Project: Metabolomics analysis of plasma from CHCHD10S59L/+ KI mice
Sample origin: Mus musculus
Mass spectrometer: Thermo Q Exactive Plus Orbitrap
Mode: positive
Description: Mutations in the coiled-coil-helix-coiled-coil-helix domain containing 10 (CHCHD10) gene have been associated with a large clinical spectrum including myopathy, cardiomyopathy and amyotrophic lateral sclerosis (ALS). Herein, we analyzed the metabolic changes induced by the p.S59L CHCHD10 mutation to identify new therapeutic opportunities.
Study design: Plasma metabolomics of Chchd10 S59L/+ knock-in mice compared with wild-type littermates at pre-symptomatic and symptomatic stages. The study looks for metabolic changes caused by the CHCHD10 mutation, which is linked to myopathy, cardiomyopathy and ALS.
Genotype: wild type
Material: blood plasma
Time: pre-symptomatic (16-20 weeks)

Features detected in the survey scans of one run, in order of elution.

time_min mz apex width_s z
1.16 500.302 7.4e5 3 -
1.16 365.321 7.0e5 7 -
1.16 614.480 6.8e5 3 -
1.16 626.481 6.0e5 3 -
1.16 161.096 5.4e5 7 -
1.16 371.102 5.3e5 3 -
1.16 598.485 4.7e5 3 -
1.16 137.060 4.1e5 3 -
1.16 731.527 3.2e5 3 -
1.16 395.244 1.3e6 3 -
1.16 544.365 9.3e5 3 1
1.16 380.338 9.3e5 3 -
1.16 386.351 6.8e5 6 -
1.16 574.449 6.8e5 3 -
1.16 259.170 4.2e5 5 -
1.16 172.116 3.9e5 2 -
1.16 432.285 3.8e5 1 -
1.16 516.406 2.8e5 1 -
1.17 176.107 1.2e6 3 -
1.17 556.386 4.0e5 2 -
1.17 377.233 3.3e5 2 -
1.17 165.091 1.3e6 6 -
1.17 129.070 9.5e5 7 -
1.17 317.176 5.6e5 4 -
1.17 81.034 5.3e5 4 -
1.17 199.112 4.5e5 5 -
1.17 251.128 3.9e5 4 -
1.17 249.222 3.9e5 2 -
1.17 299.259 3.1e5 1 -
1.17 385.348 2.0e6 9 -
1.17 516.334 1.7e6 2 1
1.17 399.327 1.6e6 4 -
1.17 478.463 1.5e6 2 1
1.17 115.055 1.4e6 10 -
1.17 326.233 1.2e6 3 -
1.17 333.171 1.0e6 3 -
1.17 481.260 8.8e5 3 -
1.17 187.112 8.4e5 4 -
1.17 107.050 8.3e5 9 -
1.17 121.065 8.0e5 6 -
